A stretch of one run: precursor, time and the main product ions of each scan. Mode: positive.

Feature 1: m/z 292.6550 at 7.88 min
86.096 (818), 104.110 (362), 136.930 (478), 139.009 (413), 180.960 (434), 184.073 (999), 202.054 (261), 240.097 (449), 240.972 (261), 246.991 (253), 254.992 (463), 270.043 (275), 277.178 (319), 284.143 (253)

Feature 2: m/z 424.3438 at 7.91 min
85.030 (278), 86.097 (92), 104.111 (119), 123.119 (87), 132.967 (104), 144.102 (99), 184.071 (111), 253.140 (99), 306.999 (157), 320.831 (94), 353.202 (148), 372.402 (85), 406.898 (102), 424.343 (999)

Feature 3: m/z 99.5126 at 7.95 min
77.014 (176), 77.997 (150), 78.999 (248), 80.003 (147), 81.033 (111), 87.007 (304), 88.004 (104), 96.010 (193), 97.010 (999), 97.033 (173), 98.007 (330)

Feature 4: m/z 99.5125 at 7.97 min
78.998 (190), 87.005 (361), 88.005 (204), 88.999 (176), 96.010 (139), 97.009 (999), 98.004 (301)

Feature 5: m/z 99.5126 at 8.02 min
76.017 (144), 77.999 (57), 79.001 (137), 87.005 (117), 88.005 (271), 90.085 (47), 93.003 (53), 96.009 (137), 97.011 (999), 98.009 (117)

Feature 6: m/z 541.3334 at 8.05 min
86.095 (160), 104.107 (999), 146.983 (247), 184.074 (101), 339.291 (304), 340.290 (129), 372.193 (69), 485.263 (741), 486.262 (218), 487.271 (76), 498.501 (146), 507.490 (95), 507.996 (95), 541.330 (397)

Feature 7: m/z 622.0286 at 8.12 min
184.068 (32), 225.930 (39), 227.928 (82), 228.981 (33), 246.929 (37), 269.936 (36), 308.929 (37), 349.956 (31), 351.955 (28), 479.841 (30), 540.013 (108), 558.007 (57), 620.439 (37), 622.028 (999)

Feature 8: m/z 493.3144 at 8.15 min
104.107 (76), 148.902 (37), 181.082 (38), 184.074 (248), 257.046 (39), 279.193 (37), 299.865 (50), 370.891 (43), 433.382 (50), 470.687 (44), 478.336 (106), 482.371 (52), 491.324 (39), 493.316 (999)

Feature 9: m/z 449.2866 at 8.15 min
86.097 (71), 127.077 (66), 133.097 (75), 154.963 (71), 184.070 (88), 189.163 (71), 196.850 (63), 276.020 (76), 298.056 (63), 380.774 (75), 384.223 (80), 389.060 (68), 403.155 (63), 449.290 (999)

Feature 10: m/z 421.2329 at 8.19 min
137.062 (38), 141.085 (38), 146.982 (140), 161.062 (37), 184.072 (45), 221.055 (96), 290.164 (40), 314.993 (39), 321.148 (78), 323.006 (36), 335.179 (36), 350.993 (36), 419.180 (126), 421.234 (999)

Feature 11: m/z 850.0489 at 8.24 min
184.075 (146), 212.919 (55), 228.139 (58), 228.912 (103), 236.957 (86), 245.934 (77), 246.921 (51), 340.923 (68), 419.181 (61), 563.965 (76), 675.981 (71), 808.003 (999), 809.000 (159), 850.042 (175)

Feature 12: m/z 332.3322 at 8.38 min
91.054 (447), 92.060 (87), 167.109 (80), 191.140 (87), 201.045 (73), 229.066 (68), 239.106 (96), 240.264 (219), 241.266 (89), 255.269 (73), 259.194 (87), 293.787 (66), 309.862 (82), 332.330 (999)

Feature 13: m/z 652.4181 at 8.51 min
124.999 (45), 184.074 (999), 184.114 (43), 185.072 (81), 456.043 (41), 652.414 (501)

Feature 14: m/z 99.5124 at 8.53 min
79.001 (302), 87.004 (189), 88.005 (493), 96.012 (117), 97.010 (999), 97.030 (84), 97.950 (62), 98.009 (376)

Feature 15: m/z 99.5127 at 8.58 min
77.998 (63), 84.996 (63), 85.024 (70), 87.005 (139), 88.007 (202), 88.023 (199), 89.001 (217), 96.010 (267), 97.010 (999), 97.028 (166), 98.007 (407)

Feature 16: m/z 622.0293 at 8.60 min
124.999 (109), 125.993 (88), 184.074 (999), 227.926 (81), 243.942 (43), 269.936 (61), 415.974 (43), 477.990 (43), 540.007 (93), 619.307 (82), 620.392 (368), 622.029 (842)

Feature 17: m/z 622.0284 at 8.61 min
124.999 (87), 184.074 (999), 185.074 (87), 477.985 (45), 540.004 (46), 620.393 (396), 622.030 (432)

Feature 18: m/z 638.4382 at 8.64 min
86.096 (55), 125.000 (99), 145.059 (46), 184.076 (999), 185.079 (178), 221.993 (51), 317.020 (50), 334.027 (64), 337.978 (65), 388.206 (47), 553.297 (64), 557.439 (98), 561.383 (46), 638.434 (537)

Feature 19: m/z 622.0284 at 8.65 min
184.074 (908), 227.926 (49), 245.932 (69), 269.932 (37), 478.996 (37), 540.010 (47), 558.014 (37), 620.392 (646), 622.033 (999)

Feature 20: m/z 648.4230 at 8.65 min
184.072 (999), 185.075 (94), 203.107 (102), 208.886 (119), 210.044 (102), 240.834 (92), 305.982 (109), 363.176 (124), 460.772 (129), 472.100 (94), 524.721 (92), 631.597 (134), 631.683 (92), 648.420 (877)

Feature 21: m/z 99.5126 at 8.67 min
77.998 (91), 79.000 (190), 81.069 (143), 82.999 (230), 87.005 (452), 88.005 (999), 89.000 (166), 93.001 (159), 96.012 (777), 97.011 (824), 98.011 (559)

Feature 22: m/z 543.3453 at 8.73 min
104.107 (740), 146.984 (244), 184.076 (164), 299.675 (133), 340.184 (133), 341.307 (500), 432.856 (166), 487.221 (133), 487.278 (999), 488.293 (235), 498.487 (249), 499.490 (171), 507.525 (195), 543.347 (982)

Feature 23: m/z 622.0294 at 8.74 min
125.001 (48), 184.074 (999), 185.079 (72), 289.950 (43), 540.007 (70), 558.017 (53), 620.391 (94), 622.027 (461)

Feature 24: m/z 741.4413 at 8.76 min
129.102 (42), 184.073 (923), 669.337 (44), 737.504 (63), 738.503 (58), 741.438 (999)

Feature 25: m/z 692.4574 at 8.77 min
124.998 (64), 133.083 (116), 184.074 (999), 236.011 (59), 243.112 (64), 259.210 (61), 263.875 (68), 277.218 (150), 303.188 (66), 306.243 (62), 315.139 (68), 363.411 (65), 549.344 (90), 692.457 (745)

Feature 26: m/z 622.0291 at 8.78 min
125.000 (194), 184.074 (999), 185.079 (73), 186.077 (71), 227.930 (47), 228.931 (50), 248.919 (63), 267.945 (59), 269.940 (51), 331.953 (54), 477.989 (62), 540.002 (157), 620.397 (91), 622.032 (926)

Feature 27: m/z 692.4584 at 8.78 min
87.100 (88), 184.073 (999), 186.080 (84), 205.115 (82), 223.137 (98), 277.219 (113), 278.222 (119), 391.195 (92), 412.806 (96), 447.214 (94), 614.345 (98), 661.247 (78), 673.096 (78), 692.460 (829)

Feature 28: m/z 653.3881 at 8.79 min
107.967 (26), 155.031 (35), 184.072 (263), 185.077 (30), 199.059 (32), 266.835 (24), 375.164 (27), 474.876 (29), 517.282 (24), 581.286 (33), 649.448 (28), 650.442 (84), 651.404 (23), 653.390 (999)

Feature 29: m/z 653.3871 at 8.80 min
121.063 (14), 146.985 (17), 170.055 (20), 184.073 (114), 218.862 (14), 251.046 (16), 275.071 (15), 330.952 (16), 469.079 (18), 607.382 (21), 649.435 (18), 650.441 (48), 651.453 (23), 653.389 (999)

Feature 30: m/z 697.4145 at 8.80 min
86.097 (31), 104.108 (49), 125.001 (96), 135.090 (32), 181.083 (36), 184.074 (771), 185.076 (48), 199.056 (53), 214.082 (49), 363.901 (32), 651.379 (41), 694.445 (37), 695.445 (41), 697.414 (999)

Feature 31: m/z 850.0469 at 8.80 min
167.937 (67), 184.070 (145), 227.928 (85), 236.960 (66), 257.942 (63), 317.935 (52), 359.951 (55), 543.969 (72), 675.985 (120), 808.000 (999), 809.004 (164), 810.004 (54), 810.042 (52), 850.053 (86)

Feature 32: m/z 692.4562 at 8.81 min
124.998 (219), 137.052 (102), 184.075 (999), 185.077 (140), 199.059 (137), 233.188 (147), 271.141 (137), 425.321 (112), 557.422 (119), 635.740 (123), 637.347 (109), 662.634 (154), 690.440 (175), 692.453 (738)

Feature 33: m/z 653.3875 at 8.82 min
140.041 (17), 155.033 (32), 183.067 (15), 184.075 (22), 236.821 (16), 266.072 (16), 293.215 (14), 315.147 (18), 341.242 (16), 411.779 (21), 417.794 (14), 473.329 (15), 650.455 (16), 653.390 (999)

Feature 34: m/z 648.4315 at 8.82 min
86.097 (123), 121.065 (129), 124.999 (206), 133.085 (214), 165.090 (297), 183.060 (171), 184.074 (999), 185.076 (161), 205.105 (214), 353.785 (126), 603.403 (147), 646.282 (131), 646.407 (190), 648.434 (796)

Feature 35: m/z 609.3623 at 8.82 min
99.046 (22), 183.069 (25), 184.073 (498), 185.075 (56), 190.921 (21), 331.138 (42), 359.166 (22), 409.015 (27), 453.194 (22), 502.668 (23), 606.424 (155), 607.364 (25), 607.412 (38), 609.360 (999)

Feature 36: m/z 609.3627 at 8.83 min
184.074 (230), 185.073 (20), 195.003 (12), 267.149 (15), 375.167 (13), 387.019 (13), 459.769 (15), 470.262 (13), 518.966 (14), 571.413 (13), 606.085 (16), 606.412 (118), 607.413 (52), 609.362 (999)

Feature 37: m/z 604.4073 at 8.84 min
89.059 (73), 133.086 (143), 170.058 (60), 184.074 (826), 271.152 (55), 277.219 (65), 291.245 (56), 311.830 (66), 314.670 (60), 533.495 (74), 559.405 (84), 563.359 (61), 595.697 (60), 604.408 (999)

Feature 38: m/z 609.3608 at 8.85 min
124.998 (13), 140.051 (12), 169.082 (23), 184.073 (285), 185.084 (12), 259.074 (12), 271.147 (12), 290.102 (18), 291.084 (14), 355.870 (15), 577.047 (12), 606.416 (139), 607.412 (36), 609.362 (999)

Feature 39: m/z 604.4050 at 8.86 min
121.067 (109), 177.114 (104), 178.129 (106), 184.075 (999), 194.909 (102), 244.050 (125), 249.131 (113), 302.082 (118), 341.307 (161), 436.435 (94), 475.246 (116), 559.392 (154), 583.366 (118), 604.406 (494)

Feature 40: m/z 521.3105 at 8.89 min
104.109 (114), 125.001 (68), 184.073 (414), 209.021 (41), 341.199 (41), 367.658 (52), 428.856 (47), 433.215 (35), 475.202 (39), 476.215 (39), 498.492 (100), 507.371 (43), 507.501 (36), 521.311 (999)

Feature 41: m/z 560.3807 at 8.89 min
147.083 (308), 194.940 (175), 233.197 (166), 315.144 (183), 324.719 (175), 331.210 (191), 378.251 (187), 403.233 (258), 417.013 (171), 433.045 (237), 458.673 (162), 515.361 (200), 516.522 (187), 560.377 (999)

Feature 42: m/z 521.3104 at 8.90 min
104.108 (101), 106.965 (26), 124.999 (40), 184.073 (148), 271.155 (20), 419.292 (21), 447.052 (24), 476.215 (23), 482.719 (21), 485.586 (21), 498.505 (24), 518.370 (27), 519.318 (38), 521.310 (999)

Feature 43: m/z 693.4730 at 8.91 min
151.098 (42), 166.085 (34), 184.073 (415), 188.109 (44), 237.111 (37), 354.140 (41), 503.746 (34), 507.355 (37), 541.216 (37), 630.202 (35), 655.114 (35), 690.437 (120), 691.434 (47), 693.473 (999)

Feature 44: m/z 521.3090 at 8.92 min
104.105 (32), 125.001 (21), 126.006 (20), 183.067 (19), 184.077 (146), 208.227 (16), 385.144 (21), 438.114 (16), 494.720 (19), 498.493 (41), 506.366 (21), 507.496 (23), 518.369 (38), 521.310 (999)

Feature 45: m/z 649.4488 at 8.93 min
97.065 (32), 133.085 (31), 166.092 (33), 184.075 (302), 251.022 (38), 294.947 (38), 323.175 (35), 444.175 (36), 467.353 (33), 483.765 (37), 565.375 (35), 646.412 (64), 647.402 (103), 649.451 (999)

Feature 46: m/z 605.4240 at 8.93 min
93.072 (30), 177.116 (43), 181.029 (25), 184.039 (24), 184.073 (94), 205.113 (26), 277.220 (34), 398.191 (26), 449.252 (30), 477.360 (25), 501.117 (28), 523.897 (28), 603.379 (27), 605.425 (999)

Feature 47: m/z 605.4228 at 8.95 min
111.083 (26), 116.070 (26), 141.001 (27), 147.083 (28), 168.069 (27), 184.073 (212), 205.109 (59), 209.118 (35), 255.095 (30), 416.328 (26), 443.165 (33), 447.264 (45), 597.159 (33), 605.423 (999)

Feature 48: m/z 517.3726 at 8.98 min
111.099 (37), 166.066 (36), 174.957 (36), 184.074 (44), 226.050 (37), 248.936 (38), 366.709 (52), 415.007 (33), 468.948 (35), 470.988 (36), 471.202 (34), 481.266 (37), 498.492 (35), 517.375 (999)

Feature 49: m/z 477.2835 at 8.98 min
84.042 (46), 157.014 (44), 177.084 (46), 183.098 (47), 201.090 (47), 228.147 (43), 316.021 (62), 403.316 (45), 404.283 (57), 419.256 (44), 466.191 (43), 474.349 (238), 475.355 (141), 477.286 (999)

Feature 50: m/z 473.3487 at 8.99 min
90.044 (27), 139.070 (27), 160.030 (26), 221.030 (27), 233.169 (33), 269.122 (26), 308.127 (30), 328.854 (29), 376.283 (33), 388.685 (25), 411.778 (40), 425.210 (30), 446.270 (25), 473.348 (999)

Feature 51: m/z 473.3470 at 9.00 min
83.950 (52), 115.963 (48), 147.111 (67), 156.074 (55), 210.909 (56), 219.021 (52), 233.182 (62), 245.128 (51), 309.201 (53), 347.169 (78), 420.692 (52), 461.745 (51), 470.269 (55), 473.345 (999)

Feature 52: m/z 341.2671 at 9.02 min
83.087 (68), 135.043 (70), 173.135 (94), 184.074 (111), 190.977 (79), 200.935 (100), 215.138 (68), 215.185 (66), 219.066 (66), 251.083 (79), 272.861 (62), 294.950 (83), 327.272 (85), 341.266 (999)

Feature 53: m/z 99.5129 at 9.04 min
79.000 (187), 87.006 (396), 88.007 (999), 89.002 (291), 93.002 (141), 97.010 (527), 97.063 (43), 98.005 (236)

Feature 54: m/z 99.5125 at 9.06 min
78.999 (236), 79.998 (90), 87.004 (153), 88.003 (236), 89.000 (314), 91.019 (52), 92.947 (119), 96.010 (193), 97.010 (999), 98.007 (453)

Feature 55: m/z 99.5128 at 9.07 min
78.999 (215), 79.996 (80), 83.999 (47), 87.004 (210), 88.004 (444), 88.025 (72), 89.004 (134), 96.009 (79), 97.010 (999), 98.005 (291)

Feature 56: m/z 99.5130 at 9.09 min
78.998 (98), 84.996 (64), 87.005 (133), 88.004 (350), 89.005 (144), 91.001 (87), 93.002 (126), 97.010 (999), 98.007 (585)

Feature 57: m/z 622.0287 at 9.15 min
184.076 (310), 185.077 (62), 191.960 (40), 227.924 (76), 245.935 (63), 269.938 (40), 287.950 (42), 295.233 (30), 538.241 (29), 540.004 (139), 583.360 (33), 619.400 (93), 620.430 (77), 622.030 (999)

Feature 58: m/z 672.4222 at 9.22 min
81.069 (157), 86.096 (209), 146.987 (186), 184.074 (294), 324.899 (160), 343.300 (137), 489.357 (908), 490.358 (323), 551.924 (140), 613.343 (421), 614.354 (163), 662.699 (150), 669.396 (199), 672.431 (999)

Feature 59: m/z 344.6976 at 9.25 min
86.094 (285), 90.905 (108), 137.056 (159), 184.084 (111), 199.063 (208), 203.046 (120), 211.065 (418), 229.075 (999), 233.066 (111), 247.085 (965), 248.093 (495), 250.225 (117), 264.270 (171), 329.991 (151)

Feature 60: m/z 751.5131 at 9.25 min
81.071 (109), 124.997 (170), 184.076 (999), 185.072 (86), 256.027 (82), 284.005 (264), 425.206 (138), 467.383 (76), 489.266 (89), 524.383 (82), 613.391 (77), 748.596 (102), 749.367 (126), 751.517 (505)

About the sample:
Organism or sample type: Homo sapiens
Mass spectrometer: maXis 4G
Preparation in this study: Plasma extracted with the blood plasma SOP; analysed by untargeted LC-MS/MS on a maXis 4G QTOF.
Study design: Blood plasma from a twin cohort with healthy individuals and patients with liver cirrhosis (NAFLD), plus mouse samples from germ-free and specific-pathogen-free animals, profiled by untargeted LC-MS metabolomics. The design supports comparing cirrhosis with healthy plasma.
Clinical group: healthy
Material: blood plasma
Title: Nobel twin study blood plasma
